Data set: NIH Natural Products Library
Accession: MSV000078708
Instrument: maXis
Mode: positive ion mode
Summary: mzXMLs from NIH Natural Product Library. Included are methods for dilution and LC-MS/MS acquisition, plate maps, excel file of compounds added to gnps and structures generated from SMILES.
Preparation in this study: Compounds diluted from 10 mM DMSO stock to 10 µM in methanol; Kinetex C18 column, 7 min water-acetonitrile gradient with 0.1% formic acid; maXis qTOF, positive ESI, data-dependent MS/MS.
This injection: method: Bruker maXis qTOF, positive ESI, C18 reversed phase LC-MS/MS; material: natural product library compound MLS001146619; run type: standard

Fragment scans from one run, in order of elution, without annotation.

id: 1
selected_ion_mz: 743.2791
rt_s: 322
mz_values: [373.1492, 372.1445, 354.1356, 316.0833, 250.0831, 249.0754, 222.0851, 221.0812, 210.0810, 209.0802, 193.0138, 164.0702, 153.0187, 136.0754]
intensity_values: [31, 100, 6, 8, 9, 17, 6, 33, 11, 58, 8, 16, 11, 28]

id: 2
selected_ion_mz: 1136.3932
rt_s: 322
mz_values: [956.1473, 869.9894, 724.0435, 437.1909, 417.1425, 412.1345, 396.1375, 395.1268, 394.1254, 377.3042, 360.1300, 340.2135, 207.9855, 146.8718]
intensity_values: [7, 6, 6, 16, 7, 6, 13, 36, 100, 8, 6, 6, 6, 7]

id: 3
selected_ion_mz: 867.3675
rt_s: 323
mz_values: [456.1794, 455.1669, 454.1736, 453.1693, 438.2057, 437.1928, 428.0956, 421.0949, 414.3585, 411.1963, 337.1404, 301.0844, 276.2090, 263.9923]
intensity_values: [6, 13, 20, 100, 3, 6, 2, 2, 3, 2, 2, 2, 2, 2]

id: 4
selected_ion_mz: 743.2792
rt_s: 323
mz_values: [486.0651, 438.1906, 437.1928, 401.0606, 350.8015, 336.9540, 329.1122, 325.0196, 287.2699, 249.0779, 165.0515, 136.0739, 123.1130, 98.9745]
intensity_values: [40, 31, 100, 27, 28, 39, 30, 29, 30, 30, 33, 34, 28, 26]

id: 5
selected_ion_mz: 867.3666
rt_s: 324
mz_values: [767.0262, 693.1681, 501.0770, 455.1677, 454.1682, 453.1661, 437.1912, 429.5261, 423.8074, 420.4950, 314.1184, 309.9626, 227.2567, 143.0046]
intensity_values: [11, 13, 11, 15, 39, 100, 36, 11, 12, 16, 13, 18, 14, 12]

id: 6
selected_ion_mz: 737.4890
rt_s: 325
mz_values: [722.0103, 642.4177, 587.3912, 582.7214, 565.1368, 548.0593, 545.1742, 512.6827, 512.0159, 455.1716, 438.2030, 437.2162, 304.8920, 240.0426]
intensity_values: [68, 72, 70, 74, 72, 85, 77, 76, 66, 100, 76, 68, 87, 74]

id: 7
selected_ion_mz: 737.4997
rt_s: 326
mz_values: [737.5078, 670.2418, 589.1873, 565.1230, 527.8502, 508.2132, 494.8593, 475.7998, 437.1906, 422.1949, 416.0909, 384.1866, 355.3383, 270.9815]
intensity_values: [100, 16, 17, 16, 17, 22, 23, 16, 17, 17, 19, 18, 18, 15]

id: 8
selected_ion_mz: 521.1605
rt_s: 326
mz_values: [437.1925, 365.8565, 331.1584, 263.1073, 245.0955, 219.0679, 218.0629, 196.0796, 191.0180, 173.0240, 158.9643, 132.0449, 123.0823, 120.1324]
intensity_values: [31, 30, 29, 26, 41, 43, 100, 33, 34, 28, 27, 32, 29, 29]

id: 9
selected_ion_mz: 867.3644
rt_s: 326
mz_values: [841.0001, 708.0668, 704.8663, 593.6986, 581.6364, 547.7148, 522.1041, 454.1754, 453.1674, 438.1961, 437.1906, 406.2837, 404.8647, 149.9612]
intensity_values: [29, 37, 38, 42, 28, 30, 29, 78, 53, 32, 100, 26, 28, 26]

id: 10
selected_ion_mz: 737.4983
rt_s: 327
mz_values: [737.5018, 728.0554, 673.6412, 537.3809, 530.7666, 529.8224, 453.1398, 440.8986, 387.3606, 331.1447, 296.1764, 241.8746, 226.9538, 135.0034]
intensity_values: [100, 5, 6, 6, 4, 5, 6, 5, 5, 5, 5, 6, 7, 4]

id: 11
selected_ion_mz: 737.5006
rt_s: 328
mz_values: [737.5027, 676.5995, 619.9619, 569.2107, 546.1878, 543.5257, 505.1620, 437.1954, 412.0365, 408.9275, 398.7961, 371.1633, 359.0283, 107.9760]
intensity_values: [100, 3, 3, 4, 3, 3, 3, 3, 3, 3, 3, 3, 3, 3]

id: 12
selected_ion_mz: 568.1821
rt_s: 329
mz_values: [568.1895, 566.2209, 565.1058, 501.2063, 334.0632, 321.1596, 308.0489, 307.0508, 220.0300, 211.0596, 210.0491, 207.0481, 123.0292, 103.0532]
intensity_values: [100, 19, 21, 19, 18, 19, 18, 49, 36, 18, 31, 18, 17, 21]

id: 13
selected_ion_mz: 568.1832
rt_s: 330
mz_values: [568.1802, 522.1721, 454.1107, 438.1739, 435.1503, 399.1300, 337.0639, 323.1448, 307.0500, 264.0400, 263.0878, 241.9521, 238.8661, 209.0260]
intensity_values: [100, 48, 50, 46, 47, 47, 50, 58, 83, 49, 62, 48, 50, 45]

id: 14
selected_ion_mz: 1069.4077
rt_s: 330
mz_values: [768.9347, 569.2750, 555.5680, 549.2155, 547.2056, 546.2070, 532.0377, 529.7951, 399.1371, 381.1166, 302.7896, 302.0109, 288.0702, 283.2764]
intensity_values: [15, 15, 15, 15, 54, 100, 17, 20, 53, 26, 15, 17, 20, 18]

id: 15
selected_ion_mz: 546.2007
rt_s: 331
mz_values: [546.2039, 415.4409, 400.1360, 399.1323, 353.1283, 340.0997, 329.1017, 286.0504, 268.0632, 267.0735, 218.0415, 212.9896, 163.0732, 129.0914]
intensity_values: [66, 17, 46, 100, 17, 18, 24, 31, 17, 17, 24, 16, 26, 16]

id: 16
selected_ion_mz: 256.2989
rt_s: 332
mz_values: [256.2998, 254.1862, 214.2522, 198.1892, 175.0719, 165.0720, 160.9099, 144.9581, 135.0750, 134.0983, 131.9337, 121.0252, 117.0653]
intensity_values: [100, 11, 49, 13, 17, 40, 56, 35, 54, 52, 31, 10, 26]

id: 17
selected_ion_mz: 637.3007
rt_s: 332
mz_values: [568.1687, 392.2803, 336.9650, 331.1565, 324.9084, 310.3094, 290.8908, 246.0641, 225.0894, 219.0632, 218.0647, 210.0688, 166.8052, 146.9852]
intensity_values: [29, 39, 32, 43, 34, 38, 30, 81, 33, 28, 100, 36, 45, 37]

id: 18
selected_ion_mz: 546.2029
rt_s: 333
mz_values: [544.1333, 437.1826, 400.1429, 399.1331, 353.1501, 343.2526, 330.0589, 313.0009, 293.2003, 287.0574, 248.9428, 190.0701, 117.9607, 107.9635]
intensity_values: [40, 47, 82, 100, 47, 50, 42, 58, 58, 39, 44, 64, 51, 62]

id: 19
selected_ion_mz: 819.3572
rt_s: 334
mz_values: [751.0798, 521.6988, 461.9950, 438.2015, 437.2004, 406.1949, 405.1518, 379.8369, 349.1891, 341.1098, 335.8770, 226.9461, 132.9805, 128.9535]
intensity_values: [43, 44, 40, 91, 100, 43, 41, 39, 52, 48, 39, 43, 48, 39]

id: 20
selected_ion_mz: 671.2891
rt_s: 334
mz_values: [437.1958, 428.4624, 332.1495, 331.1413, 247.0591, 246.0538, 225.9773, 219.0680, 218.0639, 201.9250, 163.9259, 121.0835, 120.0789, 103.0595]
intensity_values: [41, 25, 37, 36, 23, 25, 22, 25, 100, 21, 22, 24, 65, 25]

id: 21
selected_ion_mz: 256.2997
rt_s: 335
mz_values: [256.2990, 249.0183, 237.1103, 234.9356, 198.9213, 192.0121, 181.0663, 170.9748, 167.9150, 159.0621, 134.0799, 122.0641, 108.9710, 103.0552]
intensity_values: [100, 43, 24, 36, 35, 43, 50, 32, 36, 36, 31, 35, 17, 45]

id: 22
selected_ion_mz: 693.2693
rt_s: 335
mz_values: [693.2780, 631.2822, 547.1974, 546.2003, 500.1950, 437.2012, 400.1525, 399.1284, 354.1197, 304.0723, 286.0512, 276.1926, 227.1997, 218.0005]
intensity_values: [100, 38, 38, 98, 38, 53, 42, 75, 53, 37, 56, 44, 44, 43]

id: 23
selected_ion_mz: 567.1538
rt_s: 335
mz_values: [564.3825, 538.2855, 484.1146, 437.1890, 426.1255, 424.1229, 401.8344, 356.8103, 317.1593, 297.9740, 273.0361, 247.0497, 200.9448, 150.9669]
intensity_values: [65, 33, 33, 100, 37, 36, 31, 33, 40, 34, 32, 33, 38, 31]

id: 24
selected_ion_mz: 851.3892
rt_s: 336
mz_values: [728.7806, 622.8741, 560.8251, 523.0319, 438.1975, 437.1966, 436.9789, 419.4671, 410.1801, 404.8003, 369.9027, 303.1256, 252.0584, 204.9199]
intensity_values: [22, 25, 24, 22, 73, 100, 20, 19, 22, 21, 19, 25, 23, 19]

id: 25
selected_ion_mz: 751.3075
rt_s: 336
mz_values: [618.2729, 543.4142, 509.1421, 450.1197, 450.0395, 439.1999, 438.1934, 437.1964, 429.8767, 367.1365, 337.1025, 269.2214, 217.1257, 133.0655]
intensity_values: [15, 15, 15, 18, 19, 14, 14, 100, 14, 14, 36, 15, 16, 15]

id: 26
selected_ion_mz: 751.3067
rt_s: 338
mz_values: [709.3855, 470.8801, 437.1898, 435.1501, 354.9891, 350.8724, 338.1082, 337.1041, 332.8419, 244.9644, 226.9477, 220.9225, 190.9160, 144.9270]
intensity_values: [32, 34, 100, 37, 35, 37, 33, 29, 30, 35, 37, 32, 31, 40]

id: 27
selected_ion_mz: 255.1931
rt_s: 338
mz_values: [226.1179, 216.9350, 215.0366, 192.9206, 133.0650, 103.0532]
intensity_values: [36, 56, 41, 35, 100, 9]

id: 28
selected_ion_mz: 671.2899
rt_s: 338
mz_values: [438.2012, 437.1943, 402.2614, 385.1699, 368.8469, 331.1484, 275.9809, 246.0559, 226.9537, 218.0615, 130.9912, 120.0789, 107.9636, 105.0407]
intensity_values: [33, 81, 33, 34, 36, 33, 37, 33, 32, 100, 32, 65, 37, 38]

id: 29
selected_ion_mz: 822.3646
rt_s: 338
mz_values: [736.9649, 585.3089, 568.1309, 488.7940, 437.1877, 435.1874, 409.1735, 408.1678, 407.8895, 374.2987, 253.2669, 200.0739, 158.0170, 129.9863]
intensity_values: [24, 31, 28, 24, 55, 28, 59, 100, 24, 24, 27, 24, 24, 36]

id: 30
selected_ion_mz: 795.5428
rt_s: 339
mz_values: [795.5422, 783.6638, 766.6777, 658.9318, 570.7757, 538.1971, 536.2088, 527.3461, 471.0308, 438.1940, 437.1947, 409.1925, 409.1643, 408.1750]
intensity_values: [100, 14, 16, 17, 16, 18, 14, 16, 14, 16, 15, 15, 16, 16]

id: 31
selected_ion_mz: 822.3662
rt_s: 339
mz_values: [745.9769, 674.7565, 520.7623, 502.1237, 451.1923, 437.1977, 434.2864, 409.1797, 408.1706, 346.9164, 323.1668, 287.1549, 169.0929, 156.9528]
intensity_values: [41, 46, 41, 47, 40, 58, 46, 100, 65, 42, 74, 46, 44, 40]

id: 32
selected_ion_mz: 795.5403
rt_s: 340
mz_values: [795.5481, 792.5743, 783.2659, 721.7260, 689.3577, 657.3542, 632.2170, 609.7255, 544.6021, 539.9395, 533.9944, 365.2051, 358.1986, 238.9581]
intensity_values: [100, 11, 9, 9, 8, 8, 11, 8, 9, 9, 9, 8, 10, 10]

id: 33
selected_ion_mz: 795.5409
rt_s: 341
mz_values: [795.5479, 734.1747, 720.0385, 585.9547, 505.8825, 458.7755, 372.8794, 366.7859, 356.1115, 298.0051, 218.9155, 208.8880, 198.9579, 133.9786]
intensity_values: [100, 11, 9, 11, 8, 9, 9, 9, 9, 10, 10, 9, 10, 9]

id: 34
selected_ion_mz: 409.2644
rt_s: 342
mz_values: [407.1826, 382.1566, 369.1301, 354.1199, 349.1895, 349.1560, 319.1977, 314.8491, 244.1957, 244.1618, 236.9597, 142.9808, 135.1145, 101.0046]
intensity_values: [58, 60, 76, 84, 54, 90, 96, 68, 100, 94, 78, 78, 70, 72]

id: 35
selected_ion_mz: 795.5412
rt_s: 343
mz_values: [795.5429, 793.3041, 738.7767, 547.7753, 544.1850, 455.2949, 436.8252, 393.1445, 385.0999, 343.1310, 335.2248, 262.0852, 200.9731, 133.9809]
intensity_values: [100, 11, 12, 14, 12, 12, 12, 10, 11, 11, 11, 11, 10, 15]

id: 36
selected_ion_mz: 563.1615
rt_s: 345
mz_values: [521.0762, 499.8167, 471.3121, 459.3806, 343.1420, 325.2098, 294.0223, 290.1411, 225.0089, 213.9610, 158.9742, 141.0925, 123.1175, 104.9530]
intensity_values: [80, 85, 78, 70, 78, 72, 78, 67, 70, 63, 76, 100, 93, 74]

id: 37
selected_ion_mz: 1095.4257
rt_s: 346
mz_values: [773.1177, 688.7467, 682.3681, 572.1918, 407.1009, 371.9303, 345.1247, 313.1512, 280.7827, 259.1424, 255.1168, 246.0739, 200.0712, 188.0365]
intensity_values: [40, 47, 42, 38, 54, 41, 77, 94, 35, 35, 36, 100, 71, 44]

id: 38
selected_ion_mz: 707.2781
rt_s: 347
mz_values: [623.0128, 544.8206, 535.1221, 492.7136, 483.1076, 455.0523, 441.1742, 437.1961, 349.1184, 311.1234, 286.9090, 262.0749, 246.7212, 158.9767]
intensity_values: [36, 36, 32, 44, 32, 52, 32, 100, 39, 41, 33, 33, 43, 35]

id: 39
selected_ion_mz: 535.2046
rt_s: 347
mz_values: [385.1472, 384.1471, 298.0666, 263.1974, 222.0850, 221.0795, 179.0685, 171.7903, 166.0708, 164.0704, 163.0656, 153.0172, 136.0716, 120.0472]
intensity_values: [23, 43, 12, 15, 33, 100, 12, 14, 12, 21, 16, 12, 19, 13]

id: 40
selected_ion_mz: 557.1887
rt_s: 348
mz_values: [557.1830, 408.1748, 406.1282, 394.1257, 393.1184, 283.0619, 244.0866, 243.0642, 217.0727, 216.0729, 215.0664, 214.0512, 190.0259, 183.0724]
intensity_values: [100, 24, 24, 36, 29, 30, 25, 34, 26, 25, 41, 25, 26, 31]

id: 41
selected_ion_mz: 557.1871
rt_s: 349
mz_values: [557.1882, 475.2258, 406.1365, 393.1240, 383.9400, 323.1880, 300.8873, 289.1720, 243.0611, 225.0474, 215.0693, 177.0260, 175.9841, 107.9634]
intensity_values: [100, 31, 32, 30, 31, 39, 35, 34, 29, 42, 31, 38, 39, 41]

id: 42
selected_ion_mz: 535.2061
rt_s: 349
mz_values: [385.1521, 384.2208, 384.1482, 298.0663, 278.1871, 269.0316, 261.0832, 250.0744, 222.0852, 221.0815, 156.9478, 147.0647, 130.0315, 123.0356]
intensity_values: [19, 9, 19, 10, 10, 11, 9, 9, 14, 100, 10, 10, 11, 10]

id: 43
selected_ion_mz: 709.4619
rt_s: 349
mz_values: [709.4583, 707.4785, 707.4372, 620.0649, 585.1637, 510.4175, 433.0471, 399.1373, 373.1093, 323.1382, 318.9337, 305.8376, 286.0497, 285.1113]
intensity_values: [100, 31, 30, 29, 29, 33, 29, 35, 29, 35, 34, 29, 29, 29]

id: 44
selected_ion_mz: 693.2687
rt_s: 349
mz_values: [693.2672, 562.0599, 546.1989, 479.0560, 426.0633, 399.1250, 374.3290, 327.1074, 293.1319, 289.1551, 289.0603, 286.0430, 226.9504, 132.0433]
intensity_values: [54, 44, 100, 53, 47, 43, 52, 49, 49, 47, 66, 44, 43, 54]

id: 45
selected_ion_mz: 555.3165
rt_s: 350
mz_values: [522.7947, 344.1417, 337.1256, 291.1487, 290.1595, 289.1546, 287.2158, 242.0664, 233.0939, 225.1401, 215.0778, 180.8734, 177.0287, 119.0439]
intensity_values: [63, 62, 42, 41, 88, 100, 48, 48, 40, 43, 59, 53, 56, 44]

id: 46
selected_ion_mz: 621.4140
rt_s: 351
mz_values: [617.5748, 542.1941, 488.8333, 482.0493, 376.8557, 361.0937, 357.1409, 355.2964, 353.2734, 322.8736, 301.1982, 280.9227, 233.0903, 123.0423]
intensity_values: [64, 68, 64, 83, 89, 72, 68, 77, 100, 77, 81, 94, 72, 66]

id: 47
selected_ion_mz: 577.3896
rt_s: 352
mz_values: [575.7552, 566.0065, 559.3496, 436.9864, 418.7287, 394.8542, 359.8765, 326.9956, 322.2584, 274.8672, 258.0591, 240.1654, 107.9675, 97.9986]
intensity_values: [62, 65, 100, 58, 57, 52, 63, 50, 68, 62, 77, 57, 72, 72]

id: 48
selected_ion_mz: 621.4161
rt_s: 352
mz_values: [619.4109, 555.2853, 551.5489, 452.6814, 438.7689, 416.9467, 391.1019, 374.8985, 348.0960, 336.0809, 323.2382, 292.9273, 290.1372, 128.9465]
intensity_values: [100, 77, 87, 65, 54, 83, 69, 81, 63, 58, 81, 98, 54, 65]

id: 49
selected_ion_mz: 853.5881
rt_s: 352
mz_values: [853.5789, 608.7178, 559.9099, 547.8251, 539.4072, 450.3427, 357.1518, 340.8961, 281.7469, 272.9896, 242.9185, 227.0882, 158.9664, 107.9654]
intensity_values: [100, 29, 32, 34, 32, 30, 31, 30, 33, 27, 30, 28, 39, 29]

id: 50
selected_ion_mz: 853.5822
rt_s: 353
mz_values: [853.5856, 792.2825, 686.9555, 481.2715, 473.7906, 438.8572, 422.2061, 372.9439, 361.8616, 198.9462, 186.0302, 135.0009, 129.9861, 128.9489]
intensity_values: [100, 12, 14, 13, 14, 12, 15, 12, 14, 16, 13, 12, 13, 13]

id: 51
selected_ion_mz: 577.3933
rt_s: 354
mz_values: [577.3912, 497.0833, 495.9213, 474.8396, 392.8556, 372.1526, 371.1664, 303.1909, 288.8268, 286.9593, 207.9996, 206.0608, 129.9861, 128.9534]
intensity_values: [100, 38, 45, 40, 47, 36, 44, 41, 40, 46, 39, 52, 57, 39]

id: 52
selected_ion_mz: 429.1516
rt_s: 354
mz_values: [388.1143, 387.1094, 357.0595, 355.0890, 354.0695, 341.0633, 330.0623, 329.0663, 326.0412, 313.0684, 195.0297, 178.0629, 167.0691, 119.0134]
intensity_values: [65, 100, 54, 44, 40, 40, 38, 49, 35, 45, 56, 37, 35, 33]

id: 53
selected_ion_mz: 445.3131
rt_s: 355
mz_values: [445.3104, 443.2834, 427.3009, 419.1853, 395.3055, 380.1897, 363.1161, 294.1176, 210.9523]
intensity_values: [100, 17, 20, 17, 17, 20, 17, 20, 14]

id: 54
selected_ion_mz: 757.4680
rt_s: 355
mz_values: [757.4682, 719.9944, 676.1326, 608.0408, 562.7349, 551.2969, 496.9237, 454.7761, 437.2238, 331.0827, 315.1877, 271.1382, 262.9260, 156.0788]
intensity_values: [100, 13, 12, 13, 14, 14, 15, 13, 12, 13, 12, 12, 12, 12]

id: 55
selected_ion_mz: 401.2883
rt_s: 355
mz_values: [401.2882, 385.2047, 340.1545, 326.8555, 296.2925, 284.2651, 283.2625, 187.0823, 155.0907, 138.9961, 126.0878]
intensity_values: [100, 16, 29, 22, 22, 19, 73, 19, 25, 23, 24]

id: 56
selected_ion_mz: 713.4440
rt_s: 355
mz_values: [713.4472, 611.7715, 513.3762, 439.6786, 405.7895, 394.7753, 374.8723, 304.8951, 287.1470, 215.0831, 188.0719, 175.0928, 155.0635, 111.0774]
intensity_values: [100, 10, 12, 9, 9, 9, 9, 10, 11, 9, 10, 12, 17, 9]

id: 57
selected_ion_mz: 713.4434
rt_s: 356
mz_values: [713.4423, 640.3391, 623.2053, 617.6330, 450.1734, 391.1685, 375.1994, 371.1660, 322.9517, 244.1294, 213.1141, 157.8866, 155.0657, 127.0258]
intensity_values: [100, 6, 6, 6, 6, 6, 8, 8, 6, 9, 6, 7, 6, 6]

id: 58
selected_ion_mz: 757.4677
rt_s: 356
mz_values: [757.4689, 737.4602, 701.4280, 648.0123, 526.3175, 523.7681, 493.0793, 491.1895, 413.8391, 331.1837, 325.8950, 236.9283, 207.9936, 175.0347]
intensity_values: [100, 19, 19, 19, 23, 21, 21, 23, 19, 20, 18, 19, 24, 20]

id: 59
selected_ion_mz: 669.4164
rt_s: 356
mz_values: [669.4169, 654.0709, 490.8587, 440.7679, 435.2278, 407.1912, 407.1412, 282.7030, 257.1326, 245.1039, 243.1230, 199.1061, 186.0952, 123.9445]
intensity_values: [100, 7, 7, 7, 9, 14, 7, 8, 8, 7, 7, 8, 8, 7]

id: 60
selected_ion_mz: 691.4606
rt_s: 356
mz_values: [559.1044, 456.2069, 423.1546, 408.1847, 407.1813, 375.1839, 322.0439, 315.2862, 312.0713, 300.8213, 282.8737, 277.2116, 257.9055, 118.0901]
intensity_values: [26, 31, 29, 25, 100, 25, 27, 29, 44, 24, 26, 28, 29, 27]

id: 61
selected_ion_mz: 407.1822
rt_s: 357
mz_values: [407.1843, 384.1462, 365.1208, 342.2422, 313.0742, 305.8615, 296.1550, 263.0612, 257.1102, 251.1453, 167.0414, 133.0658, 116.9853, 115.9629]
intensity_values: [100, 28, 31, 28, 29, 31, 29, 38, 29, 26, 29, 53, 28, 26]

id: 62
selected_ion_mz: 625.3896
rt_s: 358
mz_values: [625.3883, 559.3915, 553.2933, 441.3238, 424.2160, 407.1733, 375.1932, 317.0203, 221.2830, 201.0740, 200.1043, 183.0612, 171.0618, 142.9113]
intensity_values: [100, 7, 12, 6, 6, 11, 10, 7, 6, 6, 7, 7, 11, 6]

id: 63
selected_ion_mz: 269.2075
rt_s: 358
mz_values: [267.2095, 254.8747, 190.8220, 187.1283, 181.0658, 141.0686, 139.9220, 133.0607, 121.0478, 103.0448, 99.0099, 98.9816]
intensity_values: [21, 29, 4, 30, 28, 35, 32, 29, 27, 41, 13, 100]

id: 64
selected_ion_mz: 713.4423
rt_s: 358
mz_values: [713.4412, 542.1097, 407.1749, 403.1550, 394.1936, 371.1596, 368.8880, 347.9583, 326.9018, 307.9292, 251.9377, 247.9634, 229.9464, 215.0770]
intensity_values: [100, 42, 34, 31, 34, 52, 32, 32, 34, 31, 30, 32, 32, 30]

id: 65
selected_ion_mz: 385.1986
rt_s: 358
mz_values: [338.1161, 324.3338, 295.2173, 250.0048, 238.0724, 211.0879, 198.8730, 171.1149, 156.0914, 143.0875, 134.0669, 133.0647, 108.0895, 105.0699]
intensity_values: [9, 17, 7, 9, 9, 10, 8, 9, 9, 9, 15, 100, 8, 20]

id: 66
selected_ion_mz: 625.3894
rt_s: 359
mz_values: [625.3888, 572.5737, 522.8666, 472.7379, 456.0241, 372.1752, 357.1666, 341.3591, 287.1545, 284.9866, 218.0718, 216.0881, 171.0600, 107.9674]
intensity_values: [100, 8, 9, 8, 9, 8, 8, 9, 8, 9, 8, 8, 12, 8]

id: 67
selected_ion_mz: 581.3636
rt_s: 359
mz_values: [581.3657, 457.9771, 447.1296, 411.8979, 396.4771, 378.9793, 331.1656, 262.1065, 244.1203, 243.1190, 172.0691, 171.1149, 171.0784, 141.0520]
intensity_values: [100, 4, 4, 4, 4, 5, 4, 5, 5, 5, 4, 4, 6, 4]

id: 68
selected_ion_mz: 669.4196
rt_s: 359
mz_values: [669.4244, 667.4186, 492.8716, 469.4677, 450.8155, 408.1900, 407.1867, 361.1687, 344.8356, 332.8120, 260.8996, 260.1254, 133.0651, 120.0840]
intensity_values: [100, 34, 49, 37, 45, 35, 36, 37, 34, 37, 34, 35, 33, 37]

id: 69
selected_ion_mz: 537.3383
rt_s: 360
mz_values: [537.3386, 506.7502, 479.2717, 479.1953, 465.2456, 425.2280, 338.9514, 287.1548, 232.0948, 199.0954, 155.0659, 127.1246, 127.0366, 111.0458]
intensity_values: [100, 8, 6, 7, 8, 6, 7, 16, 7, 9, 6, 7, 11, 7]

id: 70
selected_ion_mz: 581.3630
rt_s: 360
mz_values: [581.3674, 507.9383, 443.3545, 406.2385, 402.8558, 331.2238, 259.1058, 250.1813, 242.0600, 235.9094, 226.9474, 199.0941, 122.1079, 111.0542]
intensity_values: [100, 8, 8, 7, 8, 8, 15, 8, 7, 9, 10, 9, 6, 7]

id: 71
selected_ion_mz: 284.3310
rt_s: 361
mz_values: [284.3311, 255.1292, 149.9656, 136.8503, 133.0676, 110.1082, 103.0591]
intensity_values: [100, 45, 29, 18, 45, 21, 33]

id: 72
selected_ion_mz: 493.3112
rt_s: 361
mz_values: [493.3158, 491.2977, 491.2142, 490.8195, 472.3187, 412.4721, 336.8075, 252.0106, 226.0068, 211.2067, 172.0719, 171.0644, 155.0642, 113.0582]
intensity_values: [100, 7, 9, 7, 8, 8, 8, 8, 8, 8, 7, 13, 22, 9]

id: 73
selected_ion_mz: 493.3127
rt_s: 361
mz_values: [493.3141, 490.1545, 357.1786, 346.0497, 298.2487, 288.9016, 259.1189, 243.1194, 216.0564, 179.9751, 156.9453, 142.0631, 127.0338, 112.0487]
intensity_values: [100, 10, 10, 9, 9, 11, 10, 13, 9, 11, 12, 10, 9, 9]

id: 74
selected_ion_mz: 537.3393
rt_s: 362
mz_values: [537.3382, 507.2617, 498.0827, 478.6514, 447.2652, 445.7344, 401.2080, 370.8793, 357.1373, 337.8058, 330.0119, 310.9022, 299.9078, 214.0366]
intensity_values: [100, 16, 18, 15, 18, 17, 16, 15, 16, 17, 18, 15, 15, 16]

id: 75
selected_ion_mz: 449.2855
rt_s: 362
mz_values: [449.2875, 447.2526, 437.1950, 403.1679, 402.1694, 384.1821, 342.2061, 253.1655, 251.1206, 232.0008, 171.0632, 160.1306, 132.1120, 113.0580]
intensity_values: [100, 15, 12, 13, 12, 13, 12, 15, 13, 14, 13, 11, 14, 19]

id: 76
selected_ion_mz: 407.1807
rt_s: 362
mz_values: [405.3048, 405.2558, 391.2009, 387.1527, 369.1373, 361.1846, 345.2504, 292.8391, 248.1709, 211.8757, 165.0617, 160.9831, 133.0686, 129.9794]
intensity_values: [29, 100, 31, 30, 38, 40, 29, 37, 42, 46, 33, 28, 95, 31]

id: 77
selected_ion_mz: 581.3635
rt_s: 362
mz_values: [578.3809, 526.2775, 423.1805, 405.1606, 371.1745, 357.1523, 303.9368, 267.1971, 242.0912, 223.7745, 182.0317, 171.0059, 159.0695, 129.9908]
intensity_values: [66, 54, 57, 100, 76, 66, 70, 54, 54, 63, 70, 73, 51, 73]

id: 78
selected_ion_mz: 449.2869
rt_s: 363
mz_values: [449.2877, 341.2387, 320.2328, 292.9790, 272.1949, 272.0767, 262.1105, 258.9910, 240.9871, 227.0137, 222.9744, 149.0897, 136.9903, 105.0652]
intensity_values: [100, 31, 28, 27, 25, 27, 26, 26, 25, 27, 26, 25, 26, 25]

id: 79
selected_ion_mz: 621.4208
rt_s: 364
mz_values: [577.1327, 537.2610, 461.0503, 407.2910, 396.2682, 394.3331, 346.2092, 317.2196, 292.9041, 280.9130, 268.9962, 221.0438, 165.0521, 133.0655]
intensity_values: [84, 92, 100, 69, 80, 65, 80, 69, 88, 65, 82, 84, 84, 90]

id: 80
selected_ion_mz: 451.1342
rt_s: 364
mz_values: [412.6669, 387.1512, 369.1352, 355.0792, 319.2292, 316.8758, 303.1671, 262.1104, 231.9251, 229.1298, 225.0119, 220.0329, 133.0701, 97.0514]
intensity_values: [31, 59, 100, 28, 34, 34, 34, 31, 28, 36, 31, 28, 39, 32]

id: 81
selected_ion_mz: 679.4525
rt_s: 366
mz_values: [679.4608, 677.7283, 677.4895, 676.0247, 609.0628, 563.0756, 480.0853, 470.3405, 428.2070, 357.1454, 324.2451, 299.0125, 277.9319, 192.9842]
intensity_values: [100, 18, 19, 23, 20, 22, 17, 17, 21, 19, 21, 16, 21, 18]

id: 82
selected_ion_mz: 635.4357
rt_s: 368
mz_values: [635.4291, 515.6925, 359.2580, 345.8312, 344.7808, 317.1378, 311.1760, 311.0040, 289.1587, 288.9184, 266.1439, 219.0331, 208.9165, 175.0324]
intensity_values: [100, 24, 25, 24, 24, 25, 27, 28, 23, 23, 29, 37, 44, 24]

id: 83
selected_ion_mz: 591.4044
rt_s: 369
mz_values: [591.4011, 589.4197, 576.2521, 374.3058, 374.0594, 371.1760, 365.1387, 238.9179, 198.1245, 171.0604, 161.0940, 127.0326, 112.9585, 107.9675]
intensity_values: [100, 13, 12, 12, 13, 16, 21, 13, 15, 18, 18, 17, 12, 14]

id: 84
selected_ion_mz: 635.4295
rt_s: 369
mz_values: [635.4319, 554.5165, 441.3117, 422.9466, 419.2055, 387.1758, 384.2207, 366.1488, 356.8661, 316.8859, 291.1213, 269.9955, 149.9705, 142.0823]
intensity_values: [100, 25, 33, 32, 32, 23, 31, 36, 31, 25, 25, 27, 25, 30]

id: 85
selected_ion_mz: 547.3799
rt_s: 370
mz_values: [547.3818, 545.3828, 510.7911, 489.3263, 487.2372, 394.3209, 376.1954, 369.1334, 365.1367, 336.1761, 333.9065, 226.9925, 224.9073, 212.1683]
intensity_values: [100, 17, 15, 14, 21, 14, 16, 15, 17, 13, 14, 17, 16, 18]

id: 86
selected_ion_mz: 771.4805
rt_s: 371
mz_values: [771.4780, 701.2238, 596.8151, 584.3940, 514.0892, 506.7866, 347.2280, 331.1686, 274.8907, 273.1313, 253.9070, 206.0581, 135.0010, 95.0558]
intensity_values: [100, 16, 18, 16, 19, 17, 20, 18, 16, 17, 22, 21, 17, 18]

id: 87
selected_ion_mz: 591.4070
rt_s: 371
mz_values: [589.4521, 546.3779, 424.8484, 410.1434, 373.1634, 372.1698, 371.1602, 365.1215, 334.0156, 324.0979, 321.1236, 260.0970, 207.9079, 191.0176]
intensity_values: [63, 68, 88, 59, 64, 70, 100, 54, 61, 86, 61, 70, 77, 73]

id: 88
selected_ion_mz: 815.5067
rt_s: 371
mz_values: [815.5078, 768.2993, 713.3239, 579.1421, 578.1797, 510.7552, 471.1088, 439.1447, 358.1497, 357.1296, 273.1214, 243.1235, 227.1275, 157.0826]
intensity_values: [100, 10, 12, 10, 11, 9, 10, 13, 9, 9, 10, 10, 9, 12]

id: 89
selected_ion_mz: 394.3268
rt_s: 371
mz_values: [394.3283, 392.3002, 365.1370, 293.1698, 269.1467, 261.8688, 247.0216, 236.9963, 236.1575, 224.1231, 170.0937, 149.0265, 117.0696, 103.0532]
intensity_values: [100, 29, 39, 28, 47, 50, 37, 41, 27, 47, 61, 38, 38, 30]

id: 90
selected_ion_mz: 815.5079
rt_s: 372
mz_values: [815.5112, 788.7135, 729.4233, 669.0154, 476.1076, 463.2386, 437.2452, 386.2058, 371.1729, 361.1696, 301.0431, 227.9563, 203.0494, 165.0848]
intensity_values: [100, 14, 21, 14, 15, 19, 15, 14, 17, 15, 17, 16, 15, 19]

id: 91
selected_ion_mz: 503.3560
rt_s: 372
mz_values: [503.3573, 463.4851, 419.1817, 384.1433, 375.4163, 372.1493, 371.1648, 323.0384, 312.8391, 285.0143, 246.0996, 227.9954, 208.0056, 145.0157]
intensity_values: [100, 20, 22, 22, 21, 42, 34, 21, 23, 23, 22, 21, 24, 27]
